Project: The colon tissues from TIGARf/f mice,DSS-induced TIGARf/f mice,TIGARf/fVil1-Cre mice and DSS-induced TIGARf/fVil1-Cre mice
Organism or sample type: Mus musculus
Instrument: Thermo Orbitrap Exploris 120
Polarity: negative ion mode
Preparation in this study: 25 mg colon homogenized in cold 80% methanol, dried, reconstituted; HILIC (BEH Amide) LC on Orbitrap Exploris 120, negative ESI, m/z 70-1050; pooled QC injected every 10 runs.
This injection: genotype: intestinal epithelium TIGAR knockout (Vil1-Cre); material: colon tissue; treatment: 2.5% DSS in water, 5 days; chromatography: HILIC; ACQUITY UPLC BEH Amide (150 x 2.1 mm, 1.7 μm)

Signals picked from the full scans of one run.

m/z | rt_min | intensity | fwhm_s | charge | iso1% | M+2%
842.5895 | 2.73 | 6.2e6 | 15 | - | - | -
843.5942 | 2.75 | 2.8e6 | 14 | 1 | 51 | -
85.0295 | 2.76 | 2.0e6 | 5 | - | - | -
122.9758 | 2.79 | 1.8e6 | 32 | - | - | -
85.0043 | 2.80 | 1.6e6 | 47 | - | - | -
814.5600 | 2.82 | 2.8e6 | 13 | - | - | -
85.0295 | 2.82 | 2.6e6 | 4 | - | - | -
816.5754 | 2.83 | 7.1e6 | 13 | 1 | 47 | -
85.0295 | 2.84 | 2.8e6 | 1 | - | - | -
112.9993 | 2.86 | 2.1e6 | 2 | 1 | 3 | -
87.0087 | 2.86 | 2.4e6 | 13 | 1 | 4 | -
71.0139 | 2.87 | 1.8e6 | 19 | - | - | -
85.0295 | 2.88 | 3.0e6 | 2 | 1 | 5 | -
89.0244 | 2.88 | 2.4e6 | 18 | - | - | -
113.0245 | 2.89 | 3.0e6 | 17 | - | - | -
85.0295 | 2.91 | 2.9e6 | 5 | - | - | -
788.5456 | 2.91 | 1.6e6 | 12 | 1 | 48 | -
790.5600 | 2.91 | 2.9e6 | 13 | 1 | 47 | 14
401.0874 | 2.92 | 1.7e6 | 3 | 1 | 22 | 4
234.9758 | 2.93 | 4.2e6 | 72 | - | - | -
116.9286 | 2.93 | 1.4e6 | 2 | - | - | -
85.0295 | 2.97 | 2.4e6 | 2 | - | - | -
866.5902 | 2.99 | 3.5e6 | 4 | 1 | 45 | -
868.6056 | 2.99 | 2.4e6 | 6 | 1 | 49 | -
864.5756 | 3.00 | 5.3e6 | 3 | 1 | 49 | -
187.0374 | 3.00 | 2.0e6 | 5 | - | - | -
87.0088 | 3.00 | 1.7e6 | 4 | - | - | -
511.3500 | 3.02 | 9.8e6 | 9 | 1 | 29 | 5
514.3244 | 3.03 | 4.6e7 | 9 | 1 | 28 | 5
487.3054 | 3.03 | 1.4e7 | 9 | 1 | 27 | 30
840.5756 | 3.03 | 1.4e7 | 3 | 1 | 51 | -
843.5493 | 3.03 | 2.5e6 | 3 | 1 | 56 | -
838.5599 | 3.03 | 2.0e6 | 3 | 1 | 47 | -
236.9711 | 3.03 | 1.6e6 | 73 | - | - | -
922.5791 | 3.03 | 1.5e6 | 3 | 1 | 52 | -
816.5303 | 3.03 | 1.4e6 | 3 | 1 | 58 | -
823.5606 | 3.04 | 1.8e6 | 3 | 1 | 51 | -
286.2388 | 3.04 | 1.7e6 | 7 | 1 | 19 | -
391.2849 | 3.04 | 1.5e6 | 8 | 1 | 33 | -
129.0558 | 3.07 | 4.6e6 | 12 | 1 | 8 | -
842.5902 | 3.08 | 6.3e6 | 4 | 1 | 48 | 26
814.5601 | 3.12 | 2.8e6 | 4 | 1 | 49 | -
816.5757 | 3.13 | 7.8e6 | 3 | 1 | 47 | -
819.5494 | 3.13 | 1.6e6 | 4 | 1 | 54 | -
790.5601 | 3.16 | 3.0e6 | 4 | 1 | 44 | 14
788.5449 | 3.17 | 1.5e6 | 4 | 1 | 41 | -
217.0030 | 3.17 | 1.5e7 | 111 | - | - | -
201.0255 | 3.17 | 2.5e6 | 115 | 1 | 13 | -
245.8948 | 3.20 | 5.5e6 | 12 | - | - | -
243.8993 | 3.20 | 1.4e7 | 12 | - | - | -
216.8804 | 3.22 | 1.5e6 | 14 | - | - | -
146.9660 | 3.26 | 3.1e6 | 26 | - | - | -
219.9775 | 3.26 | 1.7e6 | 28 | - | - | -
247.9959 | 3.29 | 7.1e6 | 4 | - | - | -
419.9377 | 3.30 | 3.3e6 | 2 | - | - | -
291.8892 | 3.30 | 2.6e6 | 3 | - | - | -
420.9359 | 3.30 | 2.1e6 | 3 | - | - | -
535.0332 | 3.30 | 1.7e6 | 3 | 1 | 15 | 13
163.0183 | 3.30 | 5.9e7 | 3 | 1 | 4 | 5
136.0074 | 3.30 | 3.3e7 | 3 | 1 | 3 | 4
349.0252 | 3.30 | 1.2e7 | 3 | 1 | 9 | 9
445.9589 | 3.30 | 3.0e6 | 2 | 1 | 23 | 47
418.9399 | 3.30 | 2.6e6 | 3 | - | - | -
321.0076 | 3.30 | 2.2e6 | 4 | 1 | 9 | 6
245.0214 | 3.30 | 1.8e6 | 4 | 1 | 7 | 4
421.9345 | 3.30 | 1.5e6 | 2 | - | - | -
546.9891 | 3.30 | 1.5e6 | 2 | 1 | 56 | 54
293.8862 | 3.31 | 1.8e6 | 3 | - | - | -
80.9652 | 3.31 | 1.7e6 | 3 | - | - | -
197.8522 | 3.32 | 1.5e6 | 25 | 1 | 6 | 52
146.9660 | 3.37 | 3.2e6 | 11 | - | - | -
209.9491 | 3.38 | 4.4e6 | 18 | - | - | -
122.9758 | 3.40 | 1.9e6 | 9 | - | - | -
243.8994 | 3.43 | 1.1e7 | 9 | - | - | -
245.8948 | 3.43 | 4.2e6 | 9 | - | - | -
134.0473 | 3.50 | 6.9e6 | 2 | 1 | 6 | -
122.9758 | 3.50 | 2.7e6 | 6 | - | - | -
286.0932 | 3.54 | 5.5e6 | 10 | 1 | 14 | 2
304.1038 | 3.56 | 3.3e6 | 10 | - | - | -
122.9758 | 3.56 | 3.2e6 | 5 | - | - | -
168.8363 | 3.57 | 3.1e6 | 27 | - | - | -
170.8332 | 3.59 | 4.8e6 | 27 | - | - | -
172.8304 | 3.59 | 3.0e6 | 26 | - | - | -
281.2486 | 3.61 | 1.5e6 | 3 | 1 | 20 | 4
367.0989 | 3.62 | 2.4e7 | 10 | 1 | 14 | 3
428.0864 | 3.62 | 2.3e6 | 3 | 1 | 17 | 4
340.0799 | 3.63 | 8.3e6 | 9 | 1 | 14 | 32
255.2330 | 3.66 | 3.3e6 | 3 | 1 | 17 | 1
243.8993 | 3.69 | 5.2e6 | 4 | - | - | -
168.8362 | 3.69 | 3.3e6 | 5 | - | - | -
245.8948 | 3.69 | 2.1e6 | 4 | - | - | -
170.8332 | 3.70 | 5.1e6 | 5 | 1 | 3 | 64
209.9490 | 3.70 | 2.2e6 | 5 | 1 | 13 | 14
85.0043 | 3.71 | 1.8e6 | 12 | - | - | -
243.0622 | 3.73 | 1.9e7 | 2 | 1 | 10 | 1
279.0389 | 3.73 | 9.5e6 | 3 | 1 | 10 | 32
306.0579 | 3.73 | 3.9e6 | 3 | 1 | 11 | 2
200.0564 | 3.73 | 2.1e6 | 2 | 1 | 8 | -
122.9758 | 3.73 | 7.6e6 | 6 | 1 | 2 | 5
134.0472 | 3.75 | 3.1e6 | 3 | 1 | 6 | -
